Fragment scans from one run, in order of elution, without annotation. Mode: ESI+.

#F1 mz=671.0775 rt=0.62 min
[
m=152.031 i=62
m=217.991 i=177
m=305.022 i=76
m=347.033 i=1000
m=348.035 i=132
m=349.030 i=81
]

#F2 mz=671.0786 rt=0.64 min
[
m=152.031 i=50
m=217.991 i=182
m=305.022 i=68
m=347.034 i=1000
m=348.036 i=120
m=349.030 i=77
]

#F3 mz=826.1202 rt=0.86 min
[
m=188.070 i=412
m=189.074 i=52
m=205.097 i=107
m=622.029 i=1000
m=623.032 i=149
]

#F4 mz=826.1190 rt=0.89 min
[
m=188.071 i=396
m=189.074 i=60
m=205.097 i=98
m=622.034 i=1000
m=623.040 i=121
]

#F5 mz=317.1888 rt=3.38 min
[
m=100.991 i=127
m=139.050 i=63
m=145.017 i=175
m=152.060 i=73
m=163.026 i=287
m=174.070 i=82
m=181.038 i=258
m=183.078 i=81
m=189.041 i=374
m=196.084 i=116
m=207.054 i=1000
m=213.102 i=76
m=218.097 i=100
m=225.064 i=126
m=226.074 i=152
m=227.112 i=76
m=231.051 i=94
m=233.071 i=470
m=240.079 i=65
m=241.097 i=276
m=251.080 i=708
m=252.084 i=153
m=253.087 i=92
m=255.113 i=71
m=259.078 i=82
m=277.095 i=388
m=278.097 i=65
m=315.154 i=252
]

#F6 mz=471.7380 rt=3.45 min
[
m=86.094 i=67
m=110.070 i=677
m=130.063 i=125
m=132.101 i=174
m=159.091 i=534
m=160.094 i=85
m=165.080 i=82
m=169.075 i=274
m=170.059 i=86
m=173.128 i=188
m=195.089 i=126
m=207.091 i=75
m=216.100 i=98
m=251.129 i=81
m=279.126 i=92
m=288.128 i=112
m=293.168 i=162
m=294.171 i=63
m=296.150 i=1000
m=297.151 i=136
m=306.120 i=486
m=316.132 i=134
m=324.143 i=990
m=325.150 i=75
m=368.119 i=79
m=385.149 i=73
m=435.175 i=229
m=453.189 i=246
]

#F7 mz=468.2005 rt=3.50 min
[
m=110.072 i=140
m=207.076 i=61
m=218.927 i=52
m=221.093 i=74
m=229.104 i=156
m=247.111 i=261
m=248.108 i=90
m=248.966 i=50
m=292.168 i=1000
m=293.169 i=210
m=296.153 i=52
m=466.276 i=52
]

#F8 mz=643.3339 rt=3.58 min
[
m=143.047 i=58
m=368.128 i=46
m=602.013 i=93
m=643.332 i=1000
]

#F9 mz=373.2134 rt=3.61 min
[
m=110.031 i=273
m=125.044 i=280
m=133.085 i=1000
m=177.111 i=925
m=185.023 i=277
m=218.982 i=284
m=221.096 i=291
m=229.107 i=298
m=247.115 i=302
m=271.935 i=277
m=290.107 i=330
m=292.171 i=386
m=347.163 i=270
m=359.273 i=277
]

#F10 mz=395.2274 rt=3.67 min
[
m=89.062 i=620
m=133.086 i=1000
m=177.119 i=471
m=199.095 i=331
m=213.076 i=421
m=217.075 i=339
m=217.109 i=517
m=223.089 i=479
m=249.063 i=331
m=257.065 i=488
m=275.081 i=496
m=335.156 i=388
m=347.147 i=384
]

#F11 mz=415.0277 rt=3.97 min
[
m=214.038 i=66
m=243.997 i=42
m=245.005 i=1000
m=246.012 i=288
m=247.004 i=259
m=248.012 i=67
m=260.029 i=69
m=261.023 i=70
m=270.016 i=46
m=271.021 i=126
m=271.141 i=70
m=272.027 i=226
m=273.002 i=81
m=274.026 i=55
m=279.973 i=151
m=281.974 i=78
m=290.002 i=96
m=291.007 i=100
m=299.136 i=341
m=300.141 i=74
m=307.969 i=43
m=316.019 i=216
m=317.026 i=266
m=318.023 i=57
m=319.026 i=66
m=351.012 i=58
]

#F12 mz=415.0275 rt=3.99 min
[
m=214.045 i=162
m=215.049 i=51
m=245.005 i=1000
m=246.009 i=213
m=247.009 i=277
m=247.997 i=60
m=260.027 i=69
m=270.010 i=155
m=271.023 i=78
m=271.142 i=51
m=271.997 i=50
m=272.031 i=329
m=272.995 i=69
m=274.023 i=88
m=279.973 i=121
m=280.978 i=74
m=281.969 i=59
m=283.065 i=59
m=284.113 i=55
m=287.038 i=59
m=289.999 i=87
m=291.014 i=77
m=299.137 i=283
m=316.019 i=177
m=317.026 i=298
m=318.018 i=95
m=319.033 i=65
m=335.989 i=56
]

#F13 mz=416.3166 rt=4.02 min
[
m=110.059 i=40
m=114.955 i=43
m=182.081 i=41
m=186.100 i=41
m=188.042 i=44
m=201.987 i=46
m=221.031 i=49
m=245.005 i=151
m=246.012 i=70
m=247.018 i=119
m=248.994 i=43
m=271.031 i=74
m=272.026 i=46
m=273.009 i=61
m=279.978 i=78
m=294.137 i=161
m=299.142 i=387
m=301.150 i=98
m=316.019 i=66
m=317.032 i=45
m=319.020 i=70
m=333.055 i=56
m=337.118 i=44
m=351.009 i=43
m=416.314 i=1000
]

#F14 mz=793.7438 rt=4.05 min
[
m=169.131 i=97
m=183.150 i=335
m=185.054 i=93
m=185.092 i=152
m=197.128 i=96
m=203.064 i=142
m=211.144 i=445
m=212.146 i=120
m=213.086 i=1000
m=214.085 i=151
m=228.167 i=135
m=230.113 i=127
m=231.060 i=87
m=256.128 i=90
m=284.123 i=596
m=298.175 i=156
m=310.101 i=83
m=328.109 i=114
m=339.203 i=369
m=340.207 i=112
m=425.142 i=117
m=443.142 i=154
m=452.282 i=81
m=514.182 i=288
m=515.183 i=96
m=763.921 i=156
m=764.429 i=152
m=764.939 i=130
]

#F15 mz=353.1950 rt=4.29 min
[
m=109.100 i=48
m=137.058 i=46
m=138.064 i=45
m=151.078 i=61
m=154.059 i=107
m=164.048 i=62
m=169.086 i=89
m=182.056 i=274
m=197.080 i=1000
m=198.085 i=120
]

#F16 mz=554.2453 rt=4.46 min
[
m=142.937 i=9
m=148.000 i=11
m=214.971 i=8
m=395.260 i=8
m=413.271 i=18
m=454.284 i=8
m=500.189 i=15
m=501.213 i=11
m=502.255 i=11
m=518.219 i=32
m=519.228 i=11
m=536.158 i=9
m=536.237 i=128
m=537.243 i=45
m=538.227 i=10
m=554.246 i=1000
]

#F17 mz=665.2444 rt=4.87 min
[
m=174.090 i=76
m=187.089 i=85
m=188.070 i=667
m=189.075 i=98
m=205.096 i=197
m=215.081 i=91
m=229.101 i=111
m=232.090 i=85
m=233.092 i=470
m=291.098 i=198
m=299.107 i=93
m=315.098 i=684
m=315.133 i=1000
m=316.098 i=256
m=316.136 i=127
m=317.109 i=132
m=333.106 i=90
m=443.155 i=116
m=488.260 i=211
m=506.288 i=131
m=511.201 i=197
m=512.179 i=86
m=512.203 i=99
m=529.199 i=215
m=530.204 i=124
m=546.212 i=86
m=622.027 i=192
m=665.237 i=86
]

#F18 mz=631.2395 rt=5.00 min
[
m=180.102 i=50
m=227.083 i=76
m=241.098 i=100
m=269.092 i=93
m=299.137 i=101
m=317.146 i=47
m=345.144 i=1000
m=346.145 i=163
m=347.156 i=70
m=381.315 i=191
m=382.320 i=74
m=399.331 i=46
m=538.252 i=125
m=556.252 i=44
]

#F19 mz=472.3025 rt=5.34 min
[
m=229.193 i=65
m=381.095 i=53
m=415.283 i=97
m=454.289 i=130
m=472.306 i=1000
]

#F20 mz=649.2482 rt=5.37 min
[
m=188.071 i=50
m=255.113 i=64
m=299.139 i=1000
m=300.142 i=152
m=301.121 i=86
m=315.133 i=101
m=326.128 i=70
m=371.162 i=43
m=428.149 i=44
m=429.165 i=61
m=445.195 i=91
]

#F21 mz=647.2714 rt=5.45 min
[
m=110.073 i=41
m=115.037 i=75
m=187.086 i=42
m=188.072 i=44
m=190.086 i=78
m=205.097 i=44
m=207.114 i=42
m=255.114 i=169
m=269.127 i=57
m=271.144 i=58
m=273.121 i=49
m=285.118 i=76
m=286.131 i=68
m=287.132 i=63
m=299.103 i=143
m=299.139 i=1000
m=300.143 i=217
m=301.118 i=100
m=313.147 i=49
m=315.130 i=44
m=327.133 i=83
m=329.153 i=52
m=413.170 i=41
m=425.171 i=41
m=441.169 i=144
m=442.171 i=64
m=443.180 i=105
m=647.274 i=241
]

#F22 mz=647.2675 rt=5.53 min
[
m=110.075 i=59
m=120.082 i=46
m=205.098 i=95
m=233.094 i=48
m=255.113 i=46
m=267.122 i=47
m=271.110 i=62
m=283.110 i=46
m=299.137 i=139
m=300.133 i=63
m=301.156 i=42
m=313.154 i=1000
m=314.153 i=197
m=315.095 i=45
m=315.135 i=92
m=317.114 i=96
m=325.150 i=42
m=327.131 i=59
m=340.150 i=53
m=413.169 i=57
m=441.158 i=110
m=443.174 i=46
m=468.170 i=41
m=645.257 i=126
]

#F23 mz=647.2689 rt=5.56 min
[
m=115.040 i=45
m=190.089 i=82
m=205.095 i=114
m=207.107 i=44
m=255.111 i=92
m=268.104 i=43
m=273.122 i=60
m=283.112 i=58
m=285.125 i=91
m=286.130 i=82
m=299.139 i=1000
m=300.143 i=145
m=301.120 i=91
m=301.149 i=78
m=313.155 i=373
m=314.153 i=74
m=315.102 i=56
m=315.174 i=47
m=317.119 i=51
m=327.136 i=100
m=331.122 i=43
m=351.139 i=56
m=413.171 i=61
m=441.163 i=188
m=443.184 i=119
m=444.188 i=61
m=515.234 i=49
m=647.270 i=207
]

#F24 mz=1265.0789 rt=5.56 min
[
m=101.069 i=92
m=120.080 i=193
m=129.102 i=84
m=130.051 i=60
m=136.075 i=116
m=147.076 i=128
m=169.096 i=86
m=201.125 i=49
m=230.113 i=78
m=240.135 i=45
m=248.124 i=376
m=249.132 i=59
m=269.125 i=61
m=270.146 i=140
m=288.152 i=83
m=301.150 i=50
m=311.168 i=57
m=398.197 i=207
m=399.192 i=48
m=416.213 i=1000
m=417.217 i=252
m=422.205 i=48
m=440.212 i=172
m=441.215 i=58
m=544.268 i=69
m=664.800 i=64
m=702.348 i=61
m=815.431 i=46
]

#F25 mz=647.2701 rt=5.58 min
[
m=190.086 i=74
m=205.096 i=75
m=255.113 i=93
m=285.123 i=47
m=286.131 i=60
m=299.138 i=1000
m=300.141 i=193
m=301.119 i=91
m=327.132 i=89
m=329.148 i=55
m=413.173 i=42
m=441.164 i=126
m=443.182 i=106
m=647.269 i=232
]

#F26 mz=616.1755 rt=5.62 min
[
m=166.086 i=44
m=253.137 i=70
m=255.105 i=80
m=283.107 i=55
m=285.118 i=43
m=289.123 i=36
m=297.129 i=41
m=299.135 i=104
m=300.147 i=44
m=301.110 i=38
m=301.149 i=36
m=303.143 i=53
m=313.158 i=221
m=314.156 i=120
m=386.181 i=39
m=423.276 i=37
m=477.992 i=39
m=478.216 i=38
m=491.241 i=52
m=498.151 i=92
m=541.145 i=38
m=555.171 i=49
m=557.166 i=506
m=558.167 i=125
m=559.154 i=46
m=614.185 i=66
m=616.180 i=1000
]

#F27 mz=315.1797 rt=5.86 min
[
m=95.046 i=75
m=97.030 i=45
m=125.023 i=1000
m=126.024 i=112
m=138.996 i=46
m=139.035 i=108
m=141.052 i=41
m=167.032 i=297
m=187.063 i=42
m=189.046 i=41
m=227.088 i=48
]

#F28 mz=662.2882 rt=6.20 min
[
m=190.086 i=58
m=205.098 i=50
m=255.112 i=174
m=283.110 i=45
m=299.140 i=70
m=300.146 i=66
m=313.154 i=1000
m=314.157 i=209
m=315.137 i=55
m=329.146 i=50
m=341.148 i=104
m=455.182 i=107
m=457.195 i=77
m=662.294 i=76
]

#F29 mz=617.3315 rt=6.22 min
[
m=104.105 i=197
m=124.073 i=228
m=125.987 i=161
m=184.075 i=325
m=194.116 i=1000
m=253.137 i=158
m=289.941 i=224
m=297.130 i=152
m=299.141 i=206
m=301.156 i=158
m=313.154 i=850
m=314.161 i=534
m=315.140 i=249
m=315.172 i=156
m=317.195 i=152
m=329.956 i=158
m=393.964 i=215
m=425.327 i=174
m=449.126 i=171
m=455.987 i=232
m=457.981 i=180
m=492.249 i=612
m=493.252 i=393
m=494.260 i=145
m=519.988 i=143
m=522.264 i=184
m=540.004 i=787
m=558.017 i=284
]

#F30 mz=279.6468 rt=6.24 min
[
m=86.095 i=89
m=98.983 i=74
m=104.108 i=268
m=110.973 i=47
m=112.992 i=46
m=118.921 i=41
m=124.998 i=259
m=126.004 i=49
m=136.929 i=65
m=154.941 i=132
m=162.947 i=100
m=165.005 i=61
m=166.063 i=85
m=167.023 i=71
m=172.954 i=124
m=181.025 i=151
m=184.073 i=1000
m=189.043 i=42
m=190.961 i=253
m=198.963 i=136
m=216.983 i=181
m=240.099 i=215
m=241.111 i=47
m=257.106 i=80
]

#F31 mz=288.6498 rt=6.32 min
[
m=86.099 i=97
m=102.092 i=104
m=104.111 i=163
m=124.999 i=310
m=160.950 i=93
m=162.948 i=103
m=172.956 i=85
m=178.983 i=110
m=184.073 i=1000
m=188.924 i=280
m=190.961 i=138
m=196.934 i=195
m=198.966 i=96
m=206.932 i=201
m=212.949 i=122
m=214.938 i=906
m=216.978 i=139
m=226.933 i=99
m=232.952 i=204
m=237.993 i=342
m=238.998 i=142
m=240.098 i=477
m=240.956 i=108
m=252.954 i=126
m=256.002 i=973
m=270.968 i=169
m=272.989 i=117
m=274.013 i=261
]

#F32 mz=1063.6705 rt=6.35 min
[
m=104.107 i=211
m=184.073 i=424
m=502.328 i=50
m=520.339 i=1000
m=521.343 i=246
m=522.346 i=41
m=526.330 i=43
m=542.321 i=86
m=544.339 i=921
m=545.343 i=256
m=546.346 i=47
m=1063.672 i=196
]

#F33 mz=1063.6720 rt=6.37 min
[
m=104.106 i=472
m=184.072 i=693
m=483.245 i=215
m=484.248 i=49
m=502.328 i=54
m=520.340 i=1000
m=521.343 i=264
m=522.347 i=41
m=526.336 i=44
m=542.322 i=380
m=543.327 i=107
m=544.339 i=882
m=545.340 i=266
m=1063.672 i=122
]

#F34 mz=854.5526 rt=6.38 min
[
m=104.107 i=338
m=146.982 i=53
m=483.248 i=916
m=484.252 i=232
m=485.254 i=48
m=542.321 i=1000
m=543.325 i=268
m=544.327 i=47
]

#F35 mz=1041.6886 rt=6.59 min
[
m=104.107 i=306
m=184.073 i=572
m=478.327 i=59
m=496.339 i=1000
m=497.342 i=232
m=498.345 i=44
m=518.323 i=65
m=528.343 i=50
m=546.356 i=955
m=547.359 i=260
m=548.359 i=43
m=1041.694 i=99
]

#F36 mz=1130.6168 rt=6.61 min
[
m=104.107 i=189
m=184.073 i=207
m=459.247 i=386
m=460.252 i=88
m=518.322 i=1000
m=519.325 i=231
m=520.331 i=59
m=522.355 i=99
]

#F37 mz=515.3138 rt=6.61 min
[
m=86.091 i=122
m=104.105 i=687
m=105.107 i=70
m=146.973 i=156
m=184.063 i=103
m=225.094 i=68
m=234.991 i=56
m=301.141 i=61
m=312.280 i=74
m=313.155 i=73
m=313.277 i=276
m=314.157 i=75
m=362.224 i=56
m=459.185 i=63
m=459.246 i=1000
m=460.249 i=134
]

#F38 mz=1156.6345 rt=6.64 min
[
m=104.106 i=61
m=146.982 i=115
m=184.074 i=122
m=339.300 i=49
m=416.212 i=46
m=483.247 i=53
m=485.262 i=433
m=486.264 i=128
m=542.324 i=91
m=544.338 i=1000
m=545.341 i=267
m=546.352 i=75
]

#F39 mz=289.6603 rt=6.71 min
[
m=86.099 i=100
m=102.091 i=100
m=104.108 i=137
m=121.105 i=94
m=124.998 i=343
m=155.026 i=82
m=163.020 i=81
m=181.023 i=279
m=184.070 i=436
m=188.923 i=163
m=206.919 i=110
m=213.942 i=97
m=214.940 i=1000
m=216.978 i=120
m=228.980 i=86
m=230.955 i=86
m=231.931 i=315
m=232.952 i=123
m=237.994 i=234
m=240.097 i=206
m=240.958 i=123
m=252.960 i=152
m=256.005 i=831
m=258.011 i=87
m=270.965 i=122
m=272.994 i=170
m=274.011 i=334
m=274.984 i=114
]

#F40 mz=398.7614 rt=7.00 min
[
m=97.015 i=56
m=117.957 i=82
m=125.000 i=71
m=163.017 i=239
m=165.006 i=57
m=184.074 i=297
m=195.005 i=54
m=217.076 i=57
m=257.105 i=59
m=284.275 i=55
m=309.276 i=74
m=313.211 i=68
m=317.176 i=59
m=319.197 i=172
m=320.184 i=53
m=331.219 i=165
m=337.149 i=57
m=337.204 i=1000
m=338.206 i=199
m=339.221 i=149
m=343.193 i=66
m=355.217 i=82
m=357.233 i=97
]

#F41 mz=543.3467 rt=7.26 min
[
m=86.098 i=49
m=104.107 i=425
m=146.980 i=186
m=184.076 i=166
m=216.978 i=58
m=240.103 i=51
m=281.054 i=51
m=299.062 i=329
m=300.062 i=104
m=301.059 i=78
m=334.959 i=45
m=341.307 i=253
m=487.279 i=1000
m=488.281 i=49
m=506.361 i=64
]

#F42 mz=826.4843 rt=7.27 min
[
m=104.104 i=42
m=133.084 i=158
m=145.070 i=102
m=147.046 i=736
m=148.047 i=128
m=165.056 i=53
m=177.112 i=58
m=184.073 i=1000
m=189.095 i=76
m=191.071 i=386
m=195.048 i=42
m=221.086 i=73
m=233.124 i=48
m=235.102 i=124
m=239.096 i=366
m=240.097 i=65
m=279.130 i=60
m=309.138 i=42
m=502.337 i=70
m=645.482 i=54
m=826.487 i=58
]

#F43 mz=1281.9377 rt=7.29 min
[
m=104.107 i=69
m=184.073 i=1000
m=185.073 i=52
m=524.375 i=230
m=525.373 i=59
m=758.574 i=217
m=759.567 i=116
m=760.583 i=44
m=780.545 i=43
m=1281.948 i=54
]

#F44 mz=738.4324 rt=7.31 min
[
m=86.096 i=49
m=89.061 i=42
m=101.058 i=44
m=124.999 i=41
m=133.083 i=197
m=147.047 i=455
m=165.060 i=70
m=166.065 i=42
m=173.115 i=42
m=184.073 i=1000
m=185.072 i=104
m=186.076 i=43
m=189.094 i=142
m=191.073 i=287
m=193.069 i=48
m=233.123 i=44
m=235.097 i=92
m=239.095 i=220
m=241.096 i=41
m=263.115 i=46
m=265.116 i=40
m=300.053 i=58
m=478.326 i=48
m=601.539 i=42
m=738.441 i=62
]

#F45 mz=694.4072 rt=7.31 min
[
m=78.007 i=48
m=87.045 i=46
m=87.061 i=51
m=101.046 i=43
m=103.077 i=63
m=104.106 i=44
m=121.031 i=53
m=133.091 i=218
m=143.108 i=63
m=145.069 i=163
m=146.988 i=50
m=147.047 i=1000
m=147.106 i=78
m=165.062 i=91
m=165.110 i=45
m=184.072 i=486
m=187.130 i=66
m=189.095 i=164
m=191.073 i=310
m=205.143 i=84
m=221.089 i=114
m=235.099 i=126
m=239.095 i=513
m=240.096 i=82
m=245.175 i=42
m=279.124 i=45
m=497.269 i=66
m=513.346 i=58
]

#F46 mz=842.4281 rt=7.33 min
[
m=104.106 i=44
m=133.087 i=99
m=146.982 i=50
m=147.051 i=48
m=177.112 i=53
m=184.073 i=159
m=189.092 i=46
m=281.053 i=109
m=282.052 i=64
m=299.062 i=1000
m=300.062 i=284
m=301.062 i=67
m=325.093 i=48
m=478.324 i=43
]

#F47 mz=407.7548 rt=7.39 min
[
m=86.094 i=93
m=125.000 i=145
m=163.018 i=310
m=169.014 i=83
m=170.997 i=61
m=171.029 i=65
m=174.989 i=178
m=176.991 i=57
m=181.025 i=118
m=182.996 i=71
m=184.046 i=82
m=184.074 i=1000
m=185.011 i=127
m=185.075 i=105
m=187.000 i=56
m=187.145 i=60
m=189.004 i=109
m=203.019 i=82
m=211.026 i=71
m=225.038 i=83
m=241.051 i=73
m=256.026 i=60
m=262.252 i=183
m=263.255 i=81
m=264.268 i=262
m=334.164 i=65
m=335.171 i=169
m=337.203 i=63
]

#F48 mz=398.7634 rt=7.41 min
[
m=86.093 i=68
m=115.967 i=84
m=124.996 i=87
m=163.015 i=212
m=181.028 i=164
m=184.074 i=319
m=216.981 i=65
m=264.272 i=54
m=311.293 i=85
m=313.210 i=43
m=314.210 i=47
m=319.192 i=363
m=331.211 i=107
m=332.223 i=54
m=337.205 i=1000
m=338.208 i=172
m=339.214 i=104
m=355.215 i=124
]

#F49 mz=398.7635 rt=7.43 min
[
m=86.097 i=63
m=95.080 i=40
m=104.110 i=44
m=124.993 i=108
m=151.011 i=41
m=163.016 i=173
m=168.003 i=42
m=181.032 i=72
m=184.074 i=216
m=185.076 i=44
m=198.969 i=60
m=216.978 i=111
m=217.075 i=68
m=258.049 i=42
m=264.267 i=53
m=295.189 i=41
m=311.297 i=50
m=313.206 i=69
m=319.194 i=372
m=320.187 i=79
m=331.213 i=207
m=337.206 i=1000
m=338.210 i=301
m=339.215 i=51
m=341.210 i=58
m=355.221 i=120
]

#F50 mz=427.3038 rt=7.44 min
[
m=98.972 i=51
m=117.067 i=50
m=157.013 i=68
m=162.999 i=75
m=181.025 i=50
m=184.073 i=117
m=216.974 i=71
m=227.219 i=50
m=264.264 i=69
m=313.194 i=74
m=337.206 i=127
m=345.211 i=71
m=363.225 i=103
m=427.309 i=1000
]

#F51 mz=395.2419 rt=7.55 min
[
m=107.089 i=66
m=143.087 i=59
m=155.008 i=61
m=184.074 i=392
m=185.081 i=50
m=187.154 i=57
m=189.164 i=48
m=218.194 i=59
m=236.239 i=74
m=262.255 i=47
m=264.269 i=93
m=265.269 i=57
m=303.186 i=278
m=337.210 i=146
m=339.184 i=93
m=393.223 i=76
m=395.242 i=1000
]

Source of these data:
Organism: Homo sapiens
Acquired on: maXis
Study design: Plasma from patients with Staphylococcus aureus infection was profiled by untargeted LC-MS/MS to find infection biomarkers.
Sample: material: plasma
Project: S aureus infection biomarkers
